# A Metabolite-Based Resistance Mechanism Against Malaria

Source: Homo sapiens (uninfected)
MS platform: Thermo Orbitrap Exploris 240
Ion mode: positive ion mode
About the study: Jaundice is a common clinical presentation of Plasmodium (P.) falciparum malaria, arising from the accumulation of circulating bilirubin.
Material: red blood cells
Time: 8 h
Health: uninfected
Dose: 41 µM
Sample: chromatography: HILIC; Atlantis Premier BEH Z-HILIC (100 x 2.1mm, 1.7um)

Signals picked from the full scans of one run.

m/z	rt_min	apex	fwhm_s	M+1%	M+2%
797.5801	17.19	5.1e5	10	-	-
800.2077	17.19	4.0e5	13	-	-
893.9942	17.19	3.9e5	6	-	-
799.8385	17.19	3.4e5	25	-	-
850.1698	17.19	2.9e5	16	92	-
795.5247	17.19	2.6e5	10	-	-
688.5473	17.19	2.5e5	12	-	-
836.3300	17.19	2.3e5	6	-	-
896.5239	17.19	2.1e5	26	-	-
714.7253	17.19	2.1e5	8	-	-
843.0541	17.19	2.0e5	21	-	-
760.2488	17.19	2.0e5	13	-	-
93.4636	17.19	1.9e5	39	-	-
846.2185	17.19	1.5e5	17	106	-
793.2610	17.19	1.3e5	10	-	-
889.8220	17.20	5.2e5	20	-	-
800.0495	17.20	3.9e5	8	-	-
757.7504	17.20	3.4e5	12	-	-
838.2762	17.20	3.2e5	17	-	-
756.3495	17.20	3.0e5	17	-	-
894.3488	17.20	2.9e5	17	-	-
802.3137	17.20	2.8e5	6	-	-
885.5214	17.20	2.8e5	30	-	-
885.9094	17.20	2.6e5	11	-	-
88.5738	17.20	2.3e5	36	-	-
885.7977	17.20	1.9e5	23	-	-
756.5502	17.20	1.9e5	16	-	-
795.1039	17.20	1.8e5	12	-	-
799.7347	17.20	1.7e5	12	-	-
882.3548	17.20	1.4e5	6	-	-
848.0504	17.20	1.3e5	10	-	-
98.9679	17.20	1.1e5	24	-	-
721.4780	17.22	3.5e5	12	-	-
894.2309	17.22	3.4e5	20	-	-
838.0530	17.22	3.3e5	14	-	-
759.1495	17.22	3.3e5	16	-	-
794.0506	17.22	3.0e5	16	61	-
892.9384	17.22	2.8e5	10	-	-
896.7016	17.22	2.7e5	16	-	-
837.4420	17.22	2.5e5	18	-	-
887.2312	17.22	2.5e5	17	-	-
796.6848	17.22	2.4e5	19	-	-
890.2929	17.22	2.3e5	21	-	-
887.2894	17.22	2.3e5	17	-	-
858.3924	17.22	2.2e5	21	-	-
887.1130	17.22	2.0e5	13	-	-
882.5211	17.22	2.0e5	18	-	-
88.5679	17.22	1.9e5	37	-	-
847.1078	17.22	1.7e5	14	-	-
721.0481	17.22	1.7e5	14	-	-
850.2249	17.23	4.8e5	5	-	-
794.7364	17.23	4.1e5	13	-	-
846.8854	17.23	3.5e5	23	-	-
841.9989	17.23	3.3e5	18	-	-
813.1098	17.23	2.7e5	9	-	-
64.0156	17.23	2.6e5	97	-	-
802.3658	17.23	2.6e5	7	-	-
842.9434	17.23	2.3e5	17	-	-
758.2004	17.23	2.2e5	9	-	-
896.4664	17.23	2.1e5	15	-	-
840.0542	17.23	2.1e5	12	-	-
892.7048	17.23	1.8e5	5	-	-
756.2489	17.23	1.7e5	8	-	-
846.1080	17.23	1.7e5	9	-	-
836.4417	17.23	1.4e5	10	-	-
888.2917	17.25	4.2e5	10	-	-
779.6999	17.25	3.3e5	31	-	-
893.9353	17.25	3.0e5	29	-	-
891.5280	17.25	2.8e5	8	-	-
765.4036	17.25	2.8e5	9	-	-
756.4992	17.25	2.7e5	13	-	-
813.2675	17.25	2.3e5	11	-	-
885.4089	17.25	2.2e5	17	-	-
845.6614	17.25	1.9e5	6	81	-
894.6415	17.25	1.9e5	6	-	-
802.7338	17.25	1.9e5	11	-	-
88.5562	17.25	1.9e5	36	-	-
887.5869	17.25	1.6e5	17	-	-
131.1176	17.25	1.1e5	12	-	-
891.2946	17.27	5.0e5	15	-	-
843.3867	17.27	4.4e5	15	-	-
844.6069	17.27	4.2e5	6	-	-
800.3128	17.27	3.9e5	8	-	-
887.9978	17.27	3.8e5	12	-	-
805.5299	17.27	2.9e5	10	-	-
793.9456	17.27	2.8e5	31	-	-
795.5781	17.27	2.7e5	9	-	-
779.4265	17.27	2.5e5	36	-	-
858.2809	17.27	2.3e5	29	-	-
837.8305	17.27	2.2e5	9	-	-
794.2082	17.27	2.2e5	16	-	-
795.3138	17.27	2.2e5	10	-	-
754.9996	17.27	1.9e5	10	-	-
721.5249	17.27	1.6e5	6	-	-
714.6413	17.27	1.6e5	15	-	-
885.9661	17.27	1.3e5	12	-	-
98.9810	17.27	1.3e5	6	-	-
758.3508	17.28	4.1e5	6	-	-
887.4666	17.28	3.0e5	23	-	-
893.7599	17.28	2.4e5	16	-	-
